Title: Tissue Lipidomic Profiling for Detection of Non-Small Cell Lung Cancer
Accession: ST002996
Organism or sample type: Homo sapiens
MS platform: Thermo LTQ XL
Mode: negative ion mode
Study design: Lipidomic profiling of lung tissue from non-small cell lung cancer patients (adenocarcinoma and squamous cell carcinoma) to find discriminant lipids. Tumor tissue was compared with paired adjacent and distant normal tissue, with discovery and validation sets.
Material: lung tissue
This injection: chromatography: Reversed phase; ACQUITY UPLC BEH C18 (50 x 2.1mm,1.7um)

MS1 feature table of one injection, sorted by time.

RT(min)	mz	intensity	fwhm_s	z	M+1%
4.97	139.0055	8.7e5	17	-	-
4.97	843.5173	7.0e5	14	-	-
4.97	157.9981	6.7e5	31	-	-
4.97	214.3810	6.0e5	9	-	-
4.97	784.5204	6.0e5	13	-	-
4.97	206.9716	5.8e5	10	-	-
4.99	883.5326	1.7e8	11	1	50
4.99	733.5023	3.4e6	15	1	40
4.99	873.5601	1.1e6	11	1	73
4.99	870.5335	6.0e5	10	-	-
5.01	693.4698	3.6e7	10	1	42
5.01	231.9306	5.1e6	16	-	-
5.01	733.5479	3.2e6	10	1	45
5.01	187.9405	2.7e6	8	-	-
5.03	909.5474	5.5e6	14	1	57
5.05	782.4959	6.6e6	11	1	49
5.05	847.5485	2.0e6	16	1	62
5.05	145.9981	1.4e6	31	-	-
5.05	818.5035	5.8e5	16	-	-
5.09	833.5168	2.5e7	16	1	51
5.10	719.4856	5.1e7	8	1	43
5.10	826.5586	7.1e6	17	1	50
5.12	769.5013	6.8e7	8	1	46
5.12	149.9930	4.2e6	36	-	-
5.12	118.0030	1.8e6	24	-	-
5.12	126.9689	9.5e5	16	-	-
5.12	133.9980	9.2e5	14	-	-
5.12	148.9978	6.8e5	60	-	-
5.12	136.9977	6.0e5	28	-	-
5.14	191.0185	2.2e6	24	1	10
5.16	785.5319	1.1e6	10	1	43
5.16	121.0027	8.1e5	52	-	-
5.25	763.5089	6.7e5	29	1	31
5.27	712.4908	5.8e5	30	-	-
5.31	736.4904	1.0e6	17	1	45
5.31	763.5598	5.9e5	15	1	41
5.35	758.4963	2.2e6	27	1	34
5.37	801.5467	2.8e6	17	1	26
5.37	762.5043	1.4e6	28	-	-
5.39	145.9980	6.8e5	17	-	-
5.43	788.5451	7.0e5	13	1	42
5.46	850.5588	7.8e6	16	1	53
5.52	738.5066	1.6e6	20	1	42
5.54	876.5741	1.3e6	17	1	58
5.63	118.0030	1.0e6	12	-	-
5.65	554.4775	2.6e6	12	1	41
5.72	871.5302	1.1e6	12	1	54
5.72	773.6076	8.0e5	17	1	52
5.74	747.5650	7.4e7	15	1	46
5.74	750.5278	3.0e7	13	1	44
5.74	748.5199	1.9e7	17	-	-
5.74	687.5418	1.9e6	13	1	38
5.74	784.5120	1.8e6	36	1	43
5.74	722.5045	1.5e6	20	1	28
5.79	869.5527	1.2e6	11	1	51
5.79	843.5381	7.4e5	11	1	54
5.81	747.5165	4.1e7	18	-	-
5.81	749.5229	4.8e6	17	-	-
5.81	721.5011	3.8e6	21	-	-
5.81	707.4847	6.7e5	15	1	52
5.83	773.5332	1.5e8	19	1	46
5.83	772.5200	1.0e7	32	-	-
5.83	797.5318	5.5e6	17	1	47
5.83	648.4805	1.8e6	15	1	41
5.85	580.4934	5.0e6	16	1	46
5.85	799.5472	3.8e6	25	-	-
5.85	823.5465	2.6e6	20	-	-
5.87	906.6144	1.7e6	17	1	55
5.87	733.5015	1.4e6	16	1	40
5.91	826.5590	3.7e7	16	1	50
5.91	791.4859	6.3e5	14	-	-
5.94	762.5061	3.5e6	16	1	50
5.94	783.5173	9.1e5	11	-	-
5.96	145.9980	6.8e5	22	-	-
5.98	852.5743	9.7e6	16	1	51
5.98	720.4951	2.1e6	20	-	-
5.98	788.5214	2.1e6	17	1	50
6.02	776.5434	3.3e7	22	1	45
6.02	909.5480	2.5e6	14	1	52
6.02	112.9839	1.4e6	9	-	-
6.02	951.2324	1.0e6	14	1	79
6.02	133.9980	6.5e5	29	-	-
6.04	834.5646	5.7e5	9	1	58
6.10	124.9976	1.1e6	34	1	5
6.10	118.0030	1.0e6	27	1	10
6.13	878.5903	7.6e5	26	1	57
6.17	834.5276	1.5e7	13	-	-
6.19	802.5598	7.2e7	21	1	48
6.19	759.5176	2.2e6	13	-	-
6.21	821.5322	8.4e6	12	1	47
6.26	761.5324	1.5e6	15	1	40
6.26	742.5378	5.7e5	23	-	-
6.30	828.5744	1.9e7	29	1	51
6.30	823.5458	3.0e6	18	1	46
6.30	809.5166	1.4e6	14	-	-
6.30	744.5623	1.1e6	13	1	48
6.30	787.5482	5.8e5	12	1	41
6.32	835.5319	1.3e7	24	1	47
6.34	133.9980	6.3e5	23	-	-
6.36	885.5489	5.8e7	23	1	53
